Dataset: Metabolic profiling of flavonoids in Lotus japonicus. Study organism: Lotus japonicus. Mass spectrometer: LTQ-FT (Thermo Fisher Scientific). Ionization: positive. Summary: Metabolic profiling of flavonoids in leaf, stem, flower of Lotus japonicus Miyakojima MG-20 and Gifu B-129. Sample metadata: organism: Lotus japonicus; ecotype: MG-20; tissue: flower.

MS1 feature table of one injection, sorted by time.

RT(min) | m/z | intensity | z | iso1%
29.38 | 405.208 | 1.6e4 | 2 | 43
29.38 | 374.896 | 1.4e4 | 3 | 35
29.38 | 367.230 | 7.7e3 | - | -
29.38 | 281.170 | 7.4e3 | - | -
29.38 | 367.238 | 6.1e3 | 3 | 69
29.44 | 1080.321 | 3.5e4 | - | -
29.44 | 550.849 | 3.2e4 | - | -
29.44 | 304.641 | 3.1e4 | 2 | 40
29.44 | 810.393 | 2.5e4 | - | -
29.44 | 249.060 | 1.9e4 | - | -
29.44 | 1123.741 | 1.7e4 | - | -
29.44 | 374.892 | 1.4e4 | 3 | 37
29.44 | 609.258 | 9.8e3 | - | -
29.44 | 563.345 | 7.3e3 | - | -
29.44 | 1123.530 | 5.6e3 | - | -
29.44 | 1123.556 | 4.7e3 | - | -
29.44 | 569.819 | 4.5e3 | - | -
29.50 | 904.289 | 2.4e4 | - | -
29.50 | 845.236 | 2.4e4 | - | -
29.50 | 610.272 | 1.6e4 | - | -
29.50 | 580.175 | 8.3e3 | - | -
29.50 | 821.406 | 7.0e3 | - | -
29.50 | 280.917 | 6.4e3 | - | -
29.50 | 281.172 | 5.5e3 | - | -
29.56 | 924.218 | 3.1e4 | - | -
29.56 | 443.126 | 2.6e4 | - | -
29.56 | 1123.607 | 2.0e4 | 1 | 78
29.56 | 454.619 | 1.0e4 | - | -
29.56 | 203.094 | 5.0e3 | - | -
29.64 | 294.264 | 2.1e4 | - | -
29.64 | 818.413 | 1.0e4 | - | -
29.64 | 229.141 | 7.3e3 | - | -
29.69 | 1082.775 | 3.2e4 | - | -
29.69 | 235.180 | 2.9e4 | - | -
29.69 | 1082.941 | 2.7e4 | - | -
29.69 | 505.226 | 1.6e4 | - | -
29.74 | 928.523 | 2.2e4 | - | -
29.80 | 266.233 | 4.2e4 | - | -
29.80 | 556.239 | 4.1e4 | - | -
29.80 | 561.194 | 2.7e4 | - | -
29.80 | 928.379 | 1.6e4 | - | -
29.80 | 597.182 | 1.5e4 | - | -
29.80 | 232.586 | 1.4e4 | - | -
29.80 | 266.230 | 9.7e3 | - | -
29.80 | 203.095 | 7.6e3 | - | -
29.84 | 481.147 | 3.7e4 | - | -
29.84 | 263.128 | 2.9e4 | - | -
29.84 | 1128.800 | 2.5e4 | - | -
29.84 | 230.109 | 1.8e4 | - | -
29.84 | 575.245 | 1.1e4 | - | -
29.84 | 1140.612 | 8.0e3 | - | -
29.84 | 810.371 | 5.4e3 | - | -
29.88 | 260.113 | 2.5e4 | - | -
29.88 | 603.335 | 2.4e4 | - | -
29.88 | 1352.365 | 2.3e4 | - | -
29.88 | 232.587 | 1.8e4 | - | -
29.88 | 281.170 | 7.5e3 | - | -
29.88 | 821.909 | 7.0e3 | - | -
29.93 | 294.264 | 1.9e4 | - | -
29.93 | 540.613 | 1.5e4 | - | -
29.93 | 873.266 | 1.4e4 | - | -
29.93 | 812.422 | 1.3e4 | - | -
29.98 | 414.616 | 3.5e4 | 2 | 76
29.98 | 1128.674 | 3.2e4 | - | -
29.98 | 425.612 | 2.7e4 | - | -
29.98 | 867.196 | 2.1e4 | - | -
29.98 | 644.743 | 1.5e4 | - | -
29.98 | 644.600 | 1.4e4 | - | -
29.98 | 276.415 | 1.2e4 | - | -
29.98 | 1127.798 | 1.2e4 | - | -
29.98 | 276.412 | 1.1e4 | - | -
29.98 | 644.815 | 1.1e4 | - | -
29.98 | 425.608 | 1.0e4 | - | -
29.98 | 644.887 | 1.0e4 | - | -
29.98 | 1128.381 | 8.0e3 | - | -
29.98 | 1123.780 | 7.4e3 | - | -
29.98 | 1101.630 | 6.4e3 | - | -
29.98 | 752.118 | 6.4e3 | - | -
30.03 | 365.156 | 4.3e4 | - | -
30.03 | 1127.924 | 3.7e4 | 2 | 162
30.03 | 370.111 | 3.6e4 | - | -
30.03 | 612.820 | 2.0e4 | - | -
30.03 | 1289.282 | 1.6e4 | - | -
30.03 | 1289.140 | 1.4e4 | - | -
30.03 | 1110.666 | 1.1e4 | - | -
30.03 | 1288.996 | 9.9e3 | - | -
30.03 | 1288.853 | 6.7e3 | - | -
30.03 | 1125.612 | 5.3e3 | - | -
30.03 | 564.213 | 5.0e3 | - | -
30.03 | 270.140 | 4.2e3 | - | -
30.03 | 1123.571 | 4.2e3 | - | -
30.09 | 857.236 | 2.4e4 | - | -
30.09 | 1288.770 | 2.2e4 | - | -
30.09 | 1289.425 | 1.4e4 | - | -
30.09 | 644.529 | 1.2e4 | - | -
30.09 | 280.920 | 1.1e4 | - | -
30.09 | 644.732 | 6.2e3 | - | -
30.16 | 1290.200 | 4.3e4 | - | -
30.16 | 235.180 | 3.0e4 | - | -
30.16 | 644.672 | 1.4e4 | - | -
30.16 | 405.460 | 1.3e4 | - | -
30.16 | 1128.257 | 8.7e3 | - | -
30.16 | 644.660 | 5.5e3 | - | -
30.20 | 405.208 | 1.7e4 | - | -
30.20 | 557.198 | 1.1e4 | - | -
30.26 | 294.264 | 2.3e4 | - | -
30.26 | 374.565 | 2.0e4 | - | -
30.26 | 376.033 | 1.8e4 | - | -
30.26 | 613.322 | 1.1e4 | - | -
30.26 | 818.413 | 8.5e3 | - | -
30.26 | 561.858 | 8.0e3 | - | -
30.26 | 569.819 | 5.2e3 | - | -
30.32 | 374.558 | 2.0e4 | - | -
30.32 | 1118.681 | 1.4e4 | 1 | 85
30.32 | 1126.646 | 1.3e4 | - | -
30.32 | 250.210 | 1.1e4 | - | -
30.32 | 773.214 | 1.0e4 | - | -
30.32 | 559.865 | 9.0e3 | - | -
30.32 | 236.184 | 8.4e3 | - | -
30.32 | 207.159 | 7.8e3 | - | -
30.32 | 203.093 | 6.1e3 | - | -
30.32 | 1141.616 | 4.1e3 | - | -
30.39 | 862.241 | 3.7e4 | - | -
30.39 | 1146.755 | 1.8e4 | - | -
30.39 | 865.212 | 1.3e4 | - | -
30.39 | 1124.743 | 6.9e3 | - | -
30.39 | 551.336 | 5.7e3 | 2 | 71
30.39 | 1123.541 | 4.8e3 | - | -
30.45 | 843.225 | 2.9e4 | 1 | 35
30.45 | 465.174 | 2.1e4 | - | -
30.45 | 570.326 | 1.9e4 | - | -
30.45 | 305.143 | 8.0e3 | - | -
30.51 | 260.113 | 2.3e4 | - | -
30.58 | 266.233 | 4.1e4 | - | -
30.58 | 873.267 | 3.9e4 | - | -
30.58 | 374.897 | 1.4e4 | - | -
30.63 | 740.098 | 1.2e4 | - | -
30.63 | 380.027 | 8.9e3 | - | -
30.67 | 741.120 | 3.9e4 | - | -
30.67 | 240.553 | 2.0e4 | 2 | 48
30.67 | 986.179 | 2.0e4 | - | -
30.67 | 481.055 | 1.2e4 | - | -
30.67 | 224.186 | 1.1e4 | - | -
30.67 | 240.542 | 1.0e4 | - | -
30.71 | 481.116 | 2.8e4 | - | -
30.71 | 481.074 | 2.3e4 | 1 | 32
30.71 | 480.594 | 1.2e4 | - | -
30.71 | 481.049 | 7.7e3 | - | -
30.74 | 379.039 | 3.4e4 | - | -
30.74 | 550.841 | 1.5e4 | - | -
30.74 | 492.588 | 1.1e4 | - | -
30.74 | 643.136 | 6.8e3 | - | -
30.78 | 963.195 | 1.6e4 | - | -
30.78 | 481.062 | 7.8e3 | - | -
30.78 | 481.137 | 7.4e3 | - | -
30.82 | 999.145 | 2.7e4 | - | -
30.82 | 961.157 | 1.2e4 | - | -
30.82 | 251.540 | 1.2e4 | - | -
30.82 | 367.237 | 7.9e3 | - | -
30.82 | 481.131 | 5.9e3 | - | -
30.82 | 490.326 | 5.5e3 | - | -
30.86 | 1089.371 | 4.0e4 | 1 | 63
30.86 | 491.580 | 2.6e4 | - | -
30.86 | 260.113 | 2.4e4 | - | -
30.86 | 503.071 | 2.4e4 | - | -
30.86 | 1461.258 | 2.2e4 | - | -
30.86 | 519.054 | 2.2e4 | - | -
30.86 | 661.041 | 1.4e4 | - | -
30.86 | 490.333 | 1.3e4 | - | -
30.86 | 741.622 | 1.3e4 | - | -
30.86 | 327.722 | 1.2e4 | - | -
30.86 | 490.082 | 1.1e4 | - | -
30.86 | 327.725 | 9.3e3 | - | -
30.89 | 757.219 | 3.8e4 | 1 | 29
30.89 | 814.988 | 2.1e4 | - | -
30.93 | 857.236 | 3.3e4 | - | -
30.93 | 829.240 | 2.3e4 | - | -
30.93 | 727.174 | 1.2e4 | - | -
30.97 | 363.605 | 3.4e4 | 2 | 29
30.97 | 1097.335 | 2.8e4 | 1 | 41
30.97 | 433.113 | 2.4e4 | - | -
30.97 | 863.173 | 1.6e4 | - | -
30.97 | 1126.645 | 9.6e3 | - | -
30.97 | 224.186 | 9.1e3 | - | -
30.97 | 251.541 | 8.2e3 | - | -
31.01 | 749.190 | 4.1e4 | - | -
31.01 | 304.641 | 1.9e4 | - | -
31.01 | 810.393 | 1.8e4 | - | -
31.01 | 540.613 | 1.6e4 | - | -
31.01 | 363.601 | 1.5e4 | 2 | 67
31.01 | 551.855 | 1.3e4 | - | -
31.01 | 1123.743 | 9.9e3 | - | -
31.01 | 563.344 | 7.1e3 | - | -
31.05 | 612.819 | 1.2e4 | - | -
31.05 | 374.899 | 1.2e4 | - | -
31.05 | 810.874 | 9.0e3 | - | -
31.05 | 421.625 | 7.3e3 | - | -
31.05 | 818.413 | 7.1e3 | - | -
31.05 | 375.226 | 3.9e3 | - | -
31.09 | 500.573 | 2.5e4 | - | -
31.09 | 207.159 | 8.0e3 | - | -
31.09 | 500.063 | 7.0e3 | - | -
31.13 | 986.179 | 2.4e4 | - | -
31.13 | 1460.755 | 2.4e4 | - | -
31.13 | 1221.715 | 2.2e4 | - | -
31.13 | 492.088 | 2.1e4 | - | -
31.13 | 380.028 | 9.1e3 | - | -
31.16 | 1441.280 | 2.5e4 | 1 | 77
31.16 | 481.074 | 2.2e4 | - | -
31.16 | 481.125 | 1.3e4 | - | -
31.16 | 381.036 | 9.5e3 | - | -
31.16 | 267.236 | 8.9e3 | - | -
31.20 | 482.113 | 1.4e4 | - | -
31.20 | 551.343 | 8.2e3 | - | -
31.20 | 367.569 | 5.3e3 | - | -
31.24 | 816.985 | 2.3e4 | - | -
31.24 | 260.113 | 2.2e4 | - | -
31.24 | 1460.252 | 1.7e4 | - | -
31.24 | 240.553 | 1.7e4 | - | -
31.24 | 479.082 | 1.1e4 | - | -
31.24 | 272.191 | 1.0e4 | - | -
31.24 | 490.083 | 8.9e3 | - | -
31.24 | 481.138 | 8.1e3 | - | -
31.24 | 481.064 | 7.2e3 | - | -
31.28 | 1016.111 | 3.1e4 | - | -
31.28 | 1461.256 | 2.8e4 | - | -
31.28 | 999.144 | 2.5e4 | 1 | 50
31.28 | 491.580 | 2.4e4 | 2 | 89
31.28 | 980.129 | 1.6e4 | - | -
31.28 | 823.094 | 1.4e4 | - | -
31.28 | 481.048 | 1.0e4 | - | -
31.28 | 370.060 | 7.7e3 | - | -
31.28 | 481.127 | 6.2e3 | - | -
31.31 | 500.072 | 4.1e4 | - | -
31.31 | 853.338 | 1.4e4 | - | -
31.31 | 492.092 | 1.2e4 | - | -
31.31 | 250.209 | 9.3e3 | - | -
31.31 | 740.098 | 9.3e3 | - | -
31.35 | 1091.250 | 1.4e4 | - | -
31.39 | 805.148 | 4.1e4 | - | -
31.39 | 881.334 | 3.4e4 | - | -
31.39 | 305.578 | 3.3e4 | - | -
31.39 | 757.219 | 2.4e4 | 1 | 45
31.39 | 880.350 | 1.5e4 | - | -
31.43 | 946.259 | 2.2e4 | - | -
31.43 | 294.264 | 1.9e4 | - | -
31.43 | 870.181 | 1.4e4 | - | -
31.43 | 405.212 | 9.4e3 | 2 | 67
31.43 | 316.570 | 8.0e3 | - | -
31.43 | 918.375 | 7.9e3 | - | -
31.43 | 569.827 | 7.6e3 | - | -
31.43 | 1125.613 | 7.1e3 | - | -
31.47 | 421.628 | 1.7e4 | - | -
31.47 | 829.240 | 1.4e4 | - | -
31.47 | 433.113 | 1.4e4 | - | -
31.47 | 682.198 | 1.3e4 | - | -
31.47 | 924.249 | 1.0e4 | - | -
31.51 | 451.124 | 2.2e4 | - | -
31.51 | 473.106 | 2.1e4 | - | -
31.51 | 289.071 | 1.7e4 | - | -
31.51 | 305.141 | 7.3e3 | - | -
31.51 | 551.846 | 6.3e3 | - | -
31.55 | 570.325 | 1.4e4 | - | -
31.55 | 1147.756 | 7.2e3 | - | -
31.59 | 240.085 | 1.9e4 | - | -
31.59 | 240.085 | 1.6e4 | - | -
31.59 | 272.191 | 9.7e3 | - | -
31.59 | 203.094 | 7.1e3 | - | -
31.59 | 1124.790 | 5.2e3 | - | -
31.63 | 480.162 | 3.1e4 | - | -
31.63 | 203.095 | 4.7e3 | - | -
31.63 | 270.137 | 4.4e3 | - | -
31.67 | 863.222 | 2.9e4 | 1 | 37
31.67 | 363.605 | 2.4e4 | - | -
31.67 | 641.208 | 1.2e4 | - | -
31.67 | 363.601 | 1.1e4 | - | -
31.67 | 207.159 | 8.2e3 | - | -
31.67 | 203.093 | 3.8e3 | - | -
31.71 | 841.240 | 3.7e4 | 1 | 62
31.71 | 727.191 | 3.0e4 | - | -
31.71 | 1359.347 | 1.9e4 | - | -
31.71 | 294.264 | 1.9e4 | - | -
31.71 | 378.030 | 1.8e4 | - | -
31.71 | 845.384 | 1.4e4 | - | -
31.71 | 1115.491 | 8.5e3 | - | -
31.71 | 391.284 | 6.2e3 | - | -
31.75 | 203.721 | 3.8e4 | 3 | 31
31.75 | 203.719 | 2.6e4 | 3 | 44
31.75 | 374.899 | 1.7e4 | 3 | 38
31.75 | 840.386 | 1.5e4 | 2 | 106
31.75 | 1123.741 | 1.3e4 | - | -
31.75 | 611.122 | 7.6e3 | - | -
31.75 | 224.735 | 5.5e3 | - | -
31.75 | 376.030 | 3.6e3 | - | -
31.75 | 611.224 | 3.5e3 | - | -
31.79 | 449.108 | 3.5e4 | - | -
31.79 | 235.181 | 3.2e4 | 1 | 20
31.79 | 203.720 | 3.2e4 | 3 | 36
31.79 | 1240.288 | 3.1e4 | 2 | 160
31.79 | 306.080 | 2.9e4 | 2 | 24
31.79 | 633.129 | 2.3e4 | 1 | 29
31.79 | 621.650 | 2.3e4 | 2 | 75
31.79 | 649.117 | 2.1e4 | - | -
31.79 | 1109.663 | 1.7e4 | - | -
31.79 | 621.640 | 1.4e4 | 2 | 78
31.79 | 1275.234 | 1.3e4 | - | -
31.79 | 1259.271 | 1.3e4 | - | -
31.79 | 773.214 | 1.3e4 | - | -
31.79 | 814.987 | 1.0e4 | - | -
31.79 | 875.401 | 8.3e3 | - | -
31.79 | 204.054 | 7.6e3 | - | -
31.79 | 1123.780 | 7.4e3 | - | -
31.82 | 1219.434 | 3.0e4 | 1 | 57
31.82 | 657.152 | 2.4e4 | 1 | 26
31.82 | 366.084 | 1.8e4 | - | -
31.82 | 1124.613 | 1.7e4 | - | -
31.82 | 316.572 | 1.7e4 | - | -
31.82 | 638.121 | 1.6e4 | - | -
31.82 | 374.892 | 1.3e4 | - | -
31.82 | 204.055 | 8.6e3 | - | -
31.82 | 757.268 | 6.9e3 | - | -
31.82 | 281.170 | 5.8e3 | - | -
31.86 | 328.584 | 1.9e4 | - | -
31.86 | 562.361 | 6.2e3 | - | -
31.90 | 718.297 | 3.2e4 | - | -
31.90 | 1289.303 | 1.6e4 | 1 | 64
31.90 | 328.585 | 1.3e4 | - | -
31.90 | 695.114 | 1.0e4 | - | -
31.90 | 250.209 | 7.6e3 | - | -
31.90 | 328.580 | 6.5e3 | - | -
31.90 | 399.613 | 4.6e3 | - | -
31.94 | 378.031 | 2.0e4 | - | -
31.94 | 224.186 | 1.0e4 | - | -
31.94 | 1121.734 | 6.9e3 | - | -
31.94 | 1101.628 | 4.9e3 | - | -
31.94 | 367.564 | 4.7e3 | - | -
31.98 | 696.244 | 2.5e4 | - | -
31.98 | 260.113 | 2.2e4 | - | -
31.98 | 405.208 | 1.6e4 | - | -
31.98 | 250.209 | 1.1e4 | - | -
31.98 | 559.864 | 8.5e3 | - | -
31.98 | 810.377 | 7.7e3 | - | -
31.98 | 260.111 | 4.6e3 | - | -
32.02 | 871.251 | 9.9e3 | - | -
32.02 | 450.158 | 8.6e3 | - | -
32.02 | 229.141 | 7.5e3 | - | -
32.02 | 641.171 | 7.3e3 | - | -
32.06 | 536.227 | 3.2e4 | - | -
32.06 | 818.413 | 1.0e4 | - | -
32.06 | 481.090 | 4.9e3 | - | -
32.10 | 540.613 | 1.5e4 | - | -
32.10 | 570.828 | 1.4e4 | - | -
32.10 | 1118.680 | 1.1e4 | - | -
32.10 | 380.027 | 9.7e3 | - | -
32.10 | 883.249 | 7.4e3 | - | -
32.10 | 595.166 | 5.0e3 | - | -
32.17 | 1146.754 | 1.5e4 | - | -
32.17 | 266.230 | 1.1e4 | - | -
32.17 | 1110.666 | 1.1e4 | - | -
32.17 | 812.423 | 9.8e3 | - | -
32.17 | 1140.613 | 5.9e3 | - | -
32.23 | 427.158 | 3.7e4 | - | -
32.23 | 809.312 | 3.2e4 | - | -
32.23 | 551.855 | 1.2e4 | - | -
32.23 | 252.217 | 7.6e3 | - | -
32.23 | 375.226 | 5.7e3 | - | -
32.23 | 559.354 | 4.8e3 | - | -
32.29 | 851.222 | 3.8e4 | - | -
32.29 | 235.180 | 3.3e4 | - | -
32.29 | 405.459 | 1.5e4 | - | -
32.29 | 240.085 | 1.4e4 | - | -
32.29 | 224.185 | 1.0e4 | - | -
32.29 | 818.914 | 9.9e3 | - | -
32.29 | 240.083 | 8.1e3 | - | -
32.29 | 1123.539 | 5.4e3 | - | -
32.29 | 1124.523 | 4.2e3 | - | -
32.34 | 811.920 | 2.9e4 | - | -
32.34 | 1065.308 | 2.1e4 | - | -
32.34 | 570.326 | 1.8e4 | - | -
32.34 | 610.271 | 1.3e4 | - | -
32.34 | 1139.609 | 8.2e3 | - | -
32.38 | 304.641 | 2.1e4 | 2 | 26
32.38 | 540.947 | 1.5e4 | - | -
32.38 | 562.836 | 1.5e4 | - | -
32.38 | 550.841 | 1.4e4 | 1 | 34
32.38 | 250.210 | 9.9e3 | - | -
32.38 | 1147.756 | 7.5e3 | - | -
32.38 | 203.094 | 6.0e3 | - | -
32.38 | 367.235 | 5.3e3 | - | -
32.42 | 918.264 | 3.0e4 | 1 | 36
32.42 | 612.819 | 1.5e4 | - | -
32.42 | 821.406 | 9.8e3 | 2 | 86
32.42 | 224.186 | 8.6e3 | - | -
32.42 | 918.326 | 6.7e3 | - | -
32.42 | 405.710 | 6.5e3 | - | -
32.49 | 235.180 | 3.4e4 | - | -
32.49 | 896.283 | 2.9e4 | 1 | 54
32.49 | 305.142 | 8.3e3 | - | -
32.52 | 303.050 | 3.5e4 | - | -
32.52 | 710.259 | 2.6e4 | - | -
